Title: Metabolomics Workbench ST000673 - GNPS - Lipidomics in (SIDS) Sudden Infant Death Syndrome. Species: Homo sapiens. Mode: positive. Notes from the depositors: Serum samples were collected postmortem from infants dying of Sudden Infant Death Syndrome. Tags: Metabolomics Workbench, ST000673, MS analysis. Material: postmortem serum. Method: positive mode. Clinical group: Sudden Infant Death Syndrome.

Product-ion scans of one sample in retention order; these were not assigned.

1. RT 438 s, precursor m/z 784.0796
vs [>50%]: m/z 184.0731
m [5-20%]: m/z 219.1770 600.5094 642.5488 724.4702 725.5139 759.6536 780.5423 781.6050 781.6314
w [<5%]: m/z 146.9805 166.0708 186.0721 600.5561 601.4990 642.5917 724.4980 724.5412 758.5927 759.5648 759.6407 760.5835 784.0831

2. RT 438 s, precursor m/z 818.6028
vs [>50%]: m/z 818.6037
s [20-50%]: m/z 760.5830
m [5-20%]: m/z 184.0733 759.5305
w [<5%]: m/z 613.5534 635.5325 715.4587 758.4976 759.5654 800.6483

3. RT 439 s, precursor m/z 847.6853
vs [>50%]: m/z 760.5844
s [20-50%]: m/z 184.0731 789.6110
m [5-20%]: m/z 788.6042
w [<5%]: m/z 185.0814 186.0779 664.5328 746.6095 746.6243 759.6375 774.5744

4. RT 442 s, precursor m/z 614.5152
vs [>50%]: m/z 614.5155
s [20-50%]: m/z 100.1133
m [5-20%]: m/z 281.0148 429.2337 563.3470 579.3634
w [<5%]: m/z 83.0854 89.0603 133.0862 147.0682 175.0986 177.1100 191.0895 221.1373 235.1091 252.9809 267.0025 295.0231 297.0083 309.0433 327.2018 383.2239 414.2700 429.2123 489.0563 549.3233 551.3102 561.3369 563.3117 579.3896 596.5464 597.3801 597.3969 597.4283

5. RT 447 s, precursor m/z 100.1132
vs [>50%]: m/z 55.0570 83.0872 100.1134
m [5-20%]: m/z 53.0442
w [<5%]: m/z 58.0698 59.0663 59.0765 67.0594 83.1137

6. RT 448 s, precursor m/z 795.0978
vs [>50%]: m/z 184.0740
s [20-50%]: m/z 781.6169 782.6215
m [5-20%]: m/z 124.9985 185.0749 589.5462 590.5588 598.5432 612.5473 624.5682 625.5215 722.5428 723.5544 735.5183 735.5505 736.5204 736.5506 748.5430 748.5687 749.5898 778.5645 781.5967 781.6473 782.5768 782.6026 795.0979
w [<5%]: m/z 86.0981 146.9841 526.3385 654.5626 749.4739 756.5520 780.5605 782.5898

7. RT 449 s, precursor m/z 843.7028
vs [>50%]: m/z 785.6504
m [5-20%]: m/z 184.0735 843.6986
w [<5%]: m/z 660.5347 783.6225 784.5065 784.5378

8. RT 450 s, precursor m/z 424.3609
vs [>50%]: m/z 239.1490 424.3658
s [20-50%]: m/z 133.0847 407.3369
m [5-20%]: m/z 89.0626 177.1146 195.1302
w [<5%]: m/z 100.1190 149.0184 151.0962 254.1147 279.1636 322.1630 325.2827 407.2354

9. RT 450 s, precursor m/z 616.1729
vs [>50%]: m/z 616.1718
m [5-20%]: m/z 557.1669
w [<5%]: m/z 102.1173

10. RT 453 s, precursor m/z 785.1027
vs [>50%]: m/z 184.0726
s [20-50%]: m/z 726.5098
m [5-20%]: m/z 579.5323 601.5132 602.5184 725.5088 762.6008 785.0918
w [<5%]: m/z 86.0982 124.9990 146.9812 580.5413 748.5562 759.6298 763.6052 767.6471 781.6114 783.1115

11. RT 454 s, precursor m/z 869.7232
vs [>50%]: m/z 811.6661
m [5-20%]: m/z 184.0723 784.5784 869.7117
w [<5%]: m/z 725.5131 782.5717 796.6110

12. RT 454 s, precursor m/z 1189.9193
vs [>50%]: m/z 784.5847 807.6264 810.6000 833.6424
s [20-50%]: m/z 781.6177 785.5901 808.6414 835.6722
m [5-20%]: m/z 650.5512 726.5069 748.5615 751.5203 774.5767 775.5709 780.5521 781.5401 781.6538 782.5577 782.6154 783.5523 783.6331 785.5564 786.5953 788.6190 789.6149 807.6508 808.5627 808.5972 809.5873 811.5600 811.5974 811.6227 812.6553 818.5793 834.6479
w [<5%]: m/z 627.5154

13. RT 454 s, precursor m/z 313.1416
vs [>50%]: m/z 91.0552 149.0222
s [20-50%]: m/z 205.0853 313.1427
m [5-20%]: m/z 121.0284 296.1586
w [<5%]: m/z 74.0957 142.1201 212.0942 239.2371

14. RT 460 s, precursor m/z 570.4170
vs [>50%]: m/z 570.4181
s [20-50%]: m/z 385.2097
m [5-20%]: m/z 133.0853 553.4326
w [<5%]: m/z 59.0615 89.0594 103.0408 175.0904 177.1108 191.0948 235.1098 339.1911

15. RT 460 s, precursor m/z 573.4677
vs [>50%]: m/z 573.4655
s [20-50%]: m/z 59.0633

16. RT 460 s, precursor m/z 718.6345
vs [>50%]: m/z 718.6357
s [20-50%]: m/z 100.1129
m [5-20%]: m/z 184.0718 577.5177 603.5266
w [<5%]: m/z 55.0587 83.0868 320.1989 601.5821

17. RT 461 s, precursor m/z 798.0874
vs [>50%]: m/z 184.0732 784.5687 785.5817 798.0942
s [20-50%]: m/z 614.5760 657.5803 738.5660 784.5961 788.5906
m [5-20%]: m/z 149.0198 279.1590 391.2757 391.2915 478.3390 601.5179 624.5739 627.5333 628.5325 657.5978 725.5081 726.5212 738.6127 739.4848 748.5397 751.5077 751.5342 752.5175 776.6248 783.6143 785.6452 786.5753 786.6080 788.6366 789.6027 789.6339
w [<5%]: m/z 784.6175

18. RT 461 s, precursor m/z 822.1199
vs [>50%]: m/z 638.5873 762.5879 763.5882 810.5975 822.1266
s [20-50%]: m/z 184.0746 639.5822 751.5287 810.6223 811.6106
m [5-20%]: m/z 146.9845 638.5538 650.5727 752.5140 763.6425 764.6053 774.5890 775.5789 784.5687 807.6507 814.6385
w [<5%]: m/z 763.6639 774.5643 809.5866 809.6074

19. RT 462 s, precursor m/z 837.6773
vs [>50%]: m/z 837.6736
m [5-20%]: m/z 184.0730 654.5562 778.5482 778.5989
w [<5%]: m/z 146.9811 632.5641 652.5386 652.5676 654.6143 774.5376 777.5565 777.6094 819.6482 834.9821

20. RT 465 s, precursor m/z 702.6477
vs [>50%]: m/z 702.6478
m [5-20%]: m/z 59.0628 561.5200
w [<5%]: m/z 89.0654 133.0869 184.0720 264.2699 339.2904 364.2631 517.2774 517.2987 587.5390 604.5455 608.5778 626.5966 685.5078

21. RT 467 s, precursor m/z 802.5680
vs [>50%]: m/z 802.5694
m [5-20%]: m/z 759.5312
w [<5%]: m/z 164.0081 184.0729 185.0752 186.0750 491.2526 639.5696 661.5526 679.5615 744.5875 749.4581 794.6147 795.6397 796.6293 796.6581

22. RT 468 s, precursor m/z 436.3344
vs [>50%]: m/z 149.0236 436.3408
s [20-50%]: m/z 391.2823
m [5-20%]: m/z 167.0354 279.1605 406.2905 406.3087 419.2134 419.3099 419.3374
w [<5%]: m/z 57.0712 71.0852 71.0907 85.1065 88.1107 102.1236 113.1310 127.1478 185.0969 186.1073 223.1052 261.1511 265.1588 275.1630 317.2102 353.1503 353.2008 353.2336 354.3667 383.3335 397.2963 397.7966 401.2955 401.3320 418.3108 419.2625

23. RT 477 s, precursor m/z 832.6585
vs [>50%]: m/z 832.6547
m [5-20%]: m/z 361.2728 774.6403
w [<5%]: m/z 184.0739 472.3563 517.8458 612.6062 630.6180 649.5189 691.6023 729.5427 766.5319 773.5077 773.6476 792.5447 803.1179 803.6208 813.6754 814.6017 829.9981

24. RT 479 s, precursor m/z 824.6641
vs [>50%]: m/z 184.0726 813.6813
s [20-50%]: m/z 776.5884
m [5-20%]: m/z 652.5957 814.6895
w [<5%]: m/z 641.5958 683.5886 751.5743 752.5826 765.5825 766.5917 777.6019 809.6309 810.6432 811.6564 812.6176 812.6649

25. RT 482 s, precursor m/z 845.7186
vs [>50%]: m/z 787.6679
s [20-50%]: m/z 845.7219
m [5-20%]: m/z 184.0738
w [<5%]: m/z 758.5751

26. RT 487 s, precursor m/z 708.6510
vs [>50%]: m/z 88.1133 708.6507
s [20-50%]: m/z 663.4379 663.4634
m [5-20%]: m/z 88.0759 89.1149 495.2495 495.2786 551.3375 593.4954 593.5735 603.5740 603.5956 607.3829 607.4052 648.4822 649.6257 690.6102 691.4669
w [<5%]: m/z 59.0649 100.1115 262.2533 263.2520 277.2161 318.2268 593.5264 596.5923 602.5886 603.5505 629.5958 631.5416

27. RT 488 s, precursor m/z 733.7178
vs [>50%]: m/z 733.7153
s [20-50%]: m/z 88.1137 628.6008
m [5-20%]: m/z 616.1688 646.6116
w [<5%]: m/z 89.0602 133.0845 177.1102 184.0746 262.2528 264.2667 547.3270 547.3505 548.3331 548.3517 592.5696 598.5940 610.5893 616.6047 638.1481 674.1887 674.2219 674.2477 716.5231

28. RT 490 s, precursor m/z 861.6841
vs [>50%]: m/z 861.6797
m [5-20%]: m/z 678.6148 802.6063
w [<5%]: m/z 774.6334 835.6602

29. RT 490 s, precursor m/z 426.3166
vs [>50%]: m/z 426.3195
s [20-50%]: m/z 264.2667
m [5-20%]: m/z 88.1183 162.9474 222.0209 262.2596 354.8849 409.4109 417.3097 417.3173
w [<5%]: m/z 74.1033 88.0782 100.1150 240.1671 339.2010 391.3584

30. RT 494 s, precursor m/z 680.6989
vs [>50%]: m/z 663.4520
s [20-50%]: m/z 607.3897 680.6978
m [5-20%]: m/z 495.2657 551.3312
w [<5%]: m/z 88.1133 383.1369 439.2055 593.5986 617.5997

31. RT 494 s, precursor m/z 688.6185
vs [>50%]: m/z 688.6149
s [20-50%]: m/z 503.3068
m [5-20%]: m/z 133.0849 341.3043
w [<5%]: m/z 89.0599 177.1130 295.2410 309.1927 313.2601 353.2153 387.2880 415.2581 459.2850 630.5523 630.5979 653.5522 671.4272 671.4932 671.5575

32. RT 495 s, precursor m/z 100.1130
vs [>50%]: m/z 55.0575 83.0877 100.1142
w [<5%]: m/z 51.0181 53.0395 53.0450 55.0805 58.0690 59.0567 59.0646 59.0769 72.0507

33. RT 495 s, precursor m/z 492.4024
vs [>50%]: m/z 102.1287
s [20-50%]: m/z 475.3040 492.3972
m [5-20%]: m/z 101.1131 251.0528 363.1674 391.2899 419.2381 475.2796
w [<5%]: m/z 60.0836 74.1008 88.1118 97.0637 100.1085 149.0196 251.0397 307.1016 351.2023 372.2225

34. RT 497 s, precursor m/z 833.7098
vs [>50%]: m/z 833.7029
m [5-20%]: m/z 184.0730 774.5743
w [<5%]: m/z 385.2728 386.2811 448.3444 650.5165 650.5922 692.5991 774.5128 774.6523 775.6317 790.5752 830.9942

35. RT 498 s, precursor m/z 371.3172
vs [>50%]: m/z 59.0636 88.1129 129.0534 354.3738
s [20-50%]: m/z 241.1879 354.3065 371.3151
m [5-20%]: m/z 111.0430 147.0680 183.1087 206.9984 354.3424
w [<5%]: m/z 89.1182 103.1280 135.1171

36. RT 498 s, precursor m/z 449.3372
vs [>50%]: m/z 59.0635 449.3394
w [<5%]: m/z 59.0910 131.0806 350.3327 389.0115 419.3365 428.8029 428.8468

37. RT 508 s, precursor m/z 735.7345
vs [>50%]: m/z 735.7321
s [20-50%]: m/z 88.1132 630.6165
m [5-20%]: m/z 648.6276
w [<5%]: m/z 184.0720 264.2674 282.2812 600.6144 612.6063

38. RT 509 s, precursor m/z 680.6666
vs [>50%]: m/z 680.6647
m [5-20%]: m/z 59.0634 607.3890 663.4497
w [<5%]: m/z 236.2378 407.3174 439.2085 495.2637 551.3298 604.6031 622.6062

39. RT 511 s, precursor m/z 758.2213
vs [>50%]: m/z 758.2197
m [5-20%]: m/z 184.0729 281.0512 341.0166 355.0700 429.0875 503.1057
w [<5%]: m/z 147.0657 207.0321 221.0838 295.1049 326.9657 415.0370 475.0052

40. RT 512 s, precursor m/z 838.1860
vs [>50%]: m/z 654.6146 778.6057 779.6093
s [20-50%]: m/z 655.6180 838.1810
